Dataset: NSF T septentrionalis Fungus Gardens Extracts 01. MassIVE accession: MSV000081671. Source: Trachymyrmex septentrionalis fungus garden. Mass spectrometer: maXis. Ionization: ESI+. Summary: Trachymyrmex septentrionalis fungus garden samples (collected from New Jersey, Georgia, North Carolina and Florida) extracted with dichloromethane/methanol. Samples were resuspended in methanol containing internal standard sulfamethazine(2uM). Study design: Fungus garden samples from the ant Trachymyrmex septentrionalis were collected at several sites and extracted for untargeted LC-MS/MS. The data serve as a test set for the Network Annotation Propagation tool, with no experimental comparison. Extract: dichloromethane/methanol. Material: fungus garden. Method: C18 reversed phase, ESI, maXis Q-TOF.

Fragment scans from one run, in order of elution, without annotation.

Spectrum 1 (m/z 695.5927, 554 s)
(238.2543, 105)
(248.2330, 127)
(251.2321, 102)
(349.2824, 111)
(349.3312, 99)
(354.3183, 109)
(363.2996, 474)
(365.3256, 117)
(367.2827, 1000)
(367.3203, 103)
(368.2833, 280)
(377.3180, 200)
(378.3181, 117)
(379.3097, 125)
(381.3070, 292)
(382.3054, 154)
(395.3337, 273)
(396.3104, 190)
(399.3215, 636)
(400.2977, 108)
(400.3265, 100)
(404.3165, 170)
(411.3081, 183)
(413.3370, 403)
(414.3412, 142)
(417.3274, 217)
(429.3354, 208)
(431.3435, 163)
(523.4882, 99)
(539.4294, 126)
(551.4835, 140)
(599.4927, 105)
(636.4772, 105)
(678.5853, 121)
(692.5962, 154)
(695.5894, 714)

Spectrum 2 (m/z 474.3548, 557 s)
(157.0960, 139)
(171.0033, 93)
(193.0969, 45)
(202.0860, 79)
(228.9998, 111)
(232.0987, 67)
(236.1235, 107)
(250.1028, 89)
(252.0475, 88)
(256.9815, 92)
(306.2808, 53)
(335.2811, 86)
(362.2271, 850)
(362.2694, 149)
(363.2336, 93)
(364.3598, 203)
(365.2397, 93)
(391.3383, 60)
(392.0302, 88)
(412.2683, 82)
(420.1449, 111)
(454.4644, 34)
(472.4876, 88)
(474.3536, 1000)

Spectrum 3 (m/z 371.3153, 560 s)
(177.0047, 170)
(224.1436, 168)
(267.0038, 82)
(267.9971, 135)
(268.9785, 152)
(283.0944, 51)
(285.2606, 101)
(312.3274, 1000)
(313.3232, 82)

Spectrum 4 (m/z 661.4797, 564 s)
(218.9160, 35)
(219.2273, 41)
(237.2223, 212)
(254.2468, 40)
(265.2599, 34)
(274.1003, 42)
(279.2684, 90)
(301.1478, 38)
(305.2976, 62)
(306.2754, 35)
(309.2827, 66)
(312.3221, 117)
(313.2711, 34)
(324.2901, 41)
(333.2885, 292)
(338.0864, 43)
(345.1626, 37)
(348.3261, 59)
(351.2990, 1000)
(352.1663, 35)
(352.2840, 369)
(352.3545, 52)
(369.3104, 892)
(387.3184, 202)
(397.3470, 38)
(403.3402, 43)
(411.3570, 185)
(485.2976, 35)
(495.2610, 38)
(551.2818, 34)
(563.5016, 404)
(564.5001, 139)
(577.4547, 78)
(599.4503, 34)
(647.5629, 60)
(659.4703, 117)

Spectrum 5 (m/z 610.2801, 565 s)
(189.1289, 58)
(217.1606, 50)
(236.1368, 21)
(281.1562, 68)
(295.2056, 1000)
(296.2077, 146)
(356.1166, 54)
(357.1227, 42)
(443.2925, 96)
(554.2222, 41)
(555.2220, 23)
(610.2760, 151)

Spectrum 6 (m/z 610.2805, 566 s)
(189.1283, 33)
(217.1587, 70)
(239.1431, 21)
(281.1533, 60)
(281.1920, 25)
(295.2061, 1000)
(296.2089, 223)
(297.2114, 32)
(322.1678, 20)
(356.1136, 94)
(443.2941, 79)
(444.2994, 24)
(554.2086, 27)
(554.2370, 28)
(555.2144, 24)
(610.2798, 215)

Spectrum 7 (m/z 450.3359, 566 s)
(173.1369, 13)
(189.1594, 13)
(191.1414, 19)
(218.1515, 34)
(219.2170, 8)
(243.1517, 6)
(262.2030, 10)
(270.3040, 16)
(307.1439, 8)
(321.1907, 12)
(325.3908, 8)
(340.0861, 5)
(350.2415, 15)
(352.2873, 9)
(360.3222, 10)
(367.1376, 8)
(368.2577, 150)
(369.2609, 39)
(370.2598, 8)
(396.1533, 6)
(408.4429, 9)
(433.2413, 9)
(441.3815, 7)
(447.2854, 8)
(448.2626, 7)
(450.3364, 1000)

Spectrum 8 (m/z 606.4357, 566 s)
(175.1357, 42)
(189.1245, 37)
(207.1053, 32)
(215.1395, 40)
(217.1192, 51)
(217.1593, 118)
(218.1247, 32)
(235.1321, 76)
(251.1485, 33)
(258.1484, 106)
(263.1637, 52)
(268.1644, 34)
(276.1591, 162)
(277.1653, 37)
(279.1702, 37)
(281.1590, 38)
(294.1708, 128)
(295.2046, 1000)
(322.1636, 91)
(323.1639, 95)
(336.1850, 199)
(337.1852, 65)
(341.2169, 35)
(356.1094, 147)
(364.1760, 55)
(421.3029, 34)
(424.4760, 39)
(434.2864, 85)
(443.2962, 119)
(449.3978, 37)
(494.3062, 108)
(506.2143, 44)
(554.2158, 59)
(587.5460, 39)
(604.5716, 40)
(606.4316, 136)

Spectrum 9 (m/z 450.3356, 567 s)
(179.0018, 25)
(181.0613, 28)
(218.1432, 34)
(245.2265, 30)
(247.9346, 23)
(268.2050, 29)
(282.1895, 22)
(339.2681, 25)
(344.9905, 28)
(354.2569, 21)
(368.2549, 219)
(369.2568, 36)
(377.7247, 28)
(394.2803, 31)
(395.1109, 15)
(432.2391, 29)
(433.2900, 16)
(434.2990, 24)
(447.2948, 11)
(448.2931, 19)
(448.8053, 12)
(450.3354, 1000)

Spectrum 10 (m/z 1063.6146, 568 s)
(181.0975, 20)
(242.8716, 21)
(276.9361, 17)
(278.1400, 14)
(323.2316, 11)
(357.1877, 16)
(407.1271, 22)
(408.1687, 12)
(413.2160, 13)
(414.2142, 11)
(451.0256, 14)
(457.2833, 13)
(473.2689, 12)
(495.3760, 16)
(563.4949, 14)
(573.4576, 15)
(603.5319, 14)
(620.4749, 13)
(641.3518, 22)
(656.4337, 12)
(766.3594, 12)
(786.5940, 20)
(871.4908, 22)
(887.5072, 11)
(889.3348, 18)
(916.0043, 14)
(923.7245, 11)
(927.6771, 13)
(955.5827, 11)
(1000.5840, 15)
(1042.6614, 30)
(1044.6486, 18)
(1048.0277, 13)
(1060.6582, 19)
(1061.7167, 13)
(1063.6188, 1000)

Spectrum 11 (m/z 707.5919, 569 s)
(181.2071, 46)
(183.1391, 53)
(199.9672, 62)
(219.1743, 45)
(233.2255, 47)
(239.2318, 100)
(240.2366, 61)
(251.2367, 100)
(282.2804, 107)
(326.2727, 58)
(347.2985, 55)
(365.3148, 79)
(375.2969, 224)
(376.3057, 117)
(393.3093, 253)
(394.2956, 84)
(411.3214, 516)
(411.3546, 204)
(412.3170, 159)
(429.3329, 305)
(430.3404, 82)
(431.3439, 43)
(449.2042, 49)
(563.5019, 1000)
(564.5055, 666)
(565.5117, 188)
(569.4638, 47)
(611.5081, 62)
(689.5663, 41)
(689.5967, 44)
(704.4822, 52)
(704.5482, 50)
(705.4462, 137)
(705.5098, 55)
(705.5691, 42)
(707.5878, 377)

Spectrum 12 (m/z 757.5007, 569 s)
(184.0771, 209)
(195.0025, 1000)
(196.0046, 147)
(266.2524, 81)
(297.2688, 77)
(310.2668, 81)
(340.1962, 83)
(343.1847, 75)
(370.2427, 78)
(433.2244, 95)
(447.2561, 92)
(447.2892, 97)
(505.3261, 226)
(548.3460, 87)
(563.3734, 99)
(563.5038, 238)
(564.3798, 91)
(564.5013, 106)
(585.4780, 222)
(587.5031, 82)
(589.5143, 92)
(591.5331, 306)
(603.5277, 212)
(613.5248, 104)
(617.4983, 83)
(617.5535, 501)
(618.5557, 300)
(619.5490, 91)
(711.4942, 87)
(712.5022, 102)
(738.5028, 92)
(754.4734, 115)
(754.5242, 86)
(754.6241, 97)
(755.4147, 83)
(755.5173, 283)
